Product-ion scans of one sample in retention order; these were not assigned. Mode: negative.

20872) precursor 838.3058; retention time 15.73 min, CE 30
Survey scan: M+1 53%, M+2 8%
# m/z Int.
100.9334 10000
158.9755 4829
247.7299 2051
281.2465 2620

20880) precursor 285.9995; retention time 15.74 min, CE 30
# m/z Int.
59.0138 10000
191.9193 2179

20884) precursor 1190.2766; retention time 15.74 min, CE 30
# m/z Int.
142.8786 9336
188.3587 7690
1061.6655 10000

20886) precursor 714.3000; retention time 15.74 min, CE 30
# m/z Int.
103.1119 386
135.1079 443
171.9688 400
207.1211 504
253.2175 507
255.2354 428
267.2332 6787
281.2485 10000
281.2854 783
358.1654 413
450.2986 1414

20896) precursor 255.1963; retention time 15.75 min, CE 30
# m/z Int.
158.9151 674
255.1976 10000

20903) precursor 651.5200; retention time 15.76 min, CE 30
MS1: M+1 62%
# m/z Int.
82.6131 8867
115.6268 9443
124.0572 9224
133.8880 8535
194.1862 8784
232.3943 10000

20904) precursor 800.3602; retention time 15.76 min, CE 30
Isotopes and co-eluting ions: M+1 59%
# m/z Int.
121.0293 3293
295.2639 10000
296.2688 778
424.5169 527
527.8666 490
789.9572 651

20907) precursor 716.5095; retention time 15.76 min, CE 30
# m/z Int.
140.0123 658
241.2180 1621
255.2326 748
267.2325 667
268.2324 601
269.2484 10000
281.2483 8032
282.2508 3115
283.2547 1396
464.3169 1143

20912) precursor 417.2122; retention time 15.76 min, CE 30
# m/z Int.
53.2630 1266
59.0137 10000
121.8211 1389
369.6773 1429

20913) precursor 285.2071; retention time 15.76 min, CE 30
# m/z Int.
59.0139 10000
285.2083 9672

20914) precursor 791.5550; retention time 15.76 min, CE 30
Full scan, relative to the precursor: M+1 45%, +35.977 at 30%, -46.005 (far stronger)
# m/z Int.
87.7400 1257
99.4096 1031
279.2320 10000
295.2638 1365
728.5665 1849

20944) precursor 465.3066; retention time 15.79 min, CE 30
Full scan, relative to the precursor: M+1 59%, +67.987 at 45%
# m/z Int.
59.0140 10000
63.6354 2585
69.0418 2267
99.6864 2069
405.2839 4763

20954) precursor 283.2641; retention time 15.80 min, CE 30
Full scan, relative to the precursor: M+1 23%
# m/z Int.
83.0502 65
283.2641 10000

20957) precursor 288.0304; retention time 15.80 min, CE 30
# m/z Int.
59.0138 10000
185.9619 602
203.9723 983
227.9732 1744
228.9810 554

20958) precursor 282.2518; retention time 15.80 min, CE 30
# m/z Int.
52.3836 660
71.4560 753
171.0660 715
180.4698 793
186.3881 672
282.2516 10000

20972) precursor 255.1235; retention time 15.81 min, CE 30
# m/z Int.
113.0611 6553
255.1224 10000

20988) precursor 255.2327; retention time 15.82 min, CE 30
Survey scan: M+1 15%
# m/z Int.
255.1227 68
255.1608 117
255.1975 1058
255.2325 10000
255.2591 185
255.2869 76
255.3019 66

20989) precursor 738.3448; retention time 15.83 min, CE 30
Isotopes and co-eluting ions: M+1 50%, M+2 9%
# m/z Int.
464.2864 9883
635.7834 10000

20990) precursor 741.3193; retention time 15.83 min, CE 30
# m/z Int.
281.2485 10000
282.2520 2429
295.2638 743
296.2683 209
458.3051 386
476.3150 689
477.3212 239

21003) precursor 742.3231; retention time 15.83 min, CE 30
# m/z Int.
140.0115 475
145.0507 287
267.2332 417
279.2317 362
281.2485 10000
282.2521 8252
283.2558 1194
295.2644 797
296.2685 782
306.8541 336
458.3058 424
459.3062 408
476.3166 609
477.3201 867

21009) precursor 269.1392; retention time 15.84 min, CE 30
# m/z Int.
52.9272 10000

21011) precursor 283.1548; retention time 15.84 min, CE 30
# m/z Int.
59.0136 6996
283.1573 10000

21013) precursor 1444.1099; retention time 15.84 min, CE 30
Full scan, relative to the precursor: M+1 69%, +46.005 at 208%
# m/z Int.
279.2319 5859
281.2486 10000
281.2843 803
305.2490 1511
351.2265 764
450.3015 1102
483.7547 608
509.2708 638
714.5425 2908
728.5601 2166
779.0486 715

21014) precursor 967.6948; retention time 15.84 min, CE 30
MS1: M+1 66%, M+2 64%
# m/z Int.
203.1477 531
259.2138 637
359.7321 610
967.6970 10000

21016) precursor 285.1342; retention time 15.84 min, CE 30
# m/z Int.
59.0139 10000

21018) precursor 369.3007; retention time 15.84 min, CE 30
# m/z Int.
59.0138 3843
73.0288 2727
351.2933 2795
366.3856 2458
369.2979 10000

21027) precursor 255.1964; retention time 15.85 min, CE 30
# m/z Int.
211.1338 701
255.1978 10000

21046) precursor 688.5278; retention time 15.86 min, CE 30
# m/z Int.
227.2022 3389
241.2177 10000
255.2341 5991
654.6499 1500

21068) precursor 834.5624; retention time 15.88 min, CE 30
# m/z Int.
168.0428 2064
169.0469 308
241.2187 684
255.2346 267
269.2484 9526
270.2521 491
283.2232 383
283.2640 9663
284.2682 375
297.2789 310
305.2484 10000
305.2937 344
306.2531 586
311.2955 1233
446.3065 415
464.3124 887
494.3258 321
508.3412 312
705.1442 206
752.5608 1758
753.5652 347
757.6139 408
758.6314 627
759.6289 3953
760.6157 6733
761.6115 410

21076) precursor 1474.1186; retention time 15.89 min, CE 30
# m/z Int.
281.2499 10000
310.8980 3379
424.5394 3606
514.7252 3721

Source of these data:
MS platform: Thermo Orbitrap ID-X Tribrid
Method: negative mode lipidomics, C18
Run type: pooled QC
This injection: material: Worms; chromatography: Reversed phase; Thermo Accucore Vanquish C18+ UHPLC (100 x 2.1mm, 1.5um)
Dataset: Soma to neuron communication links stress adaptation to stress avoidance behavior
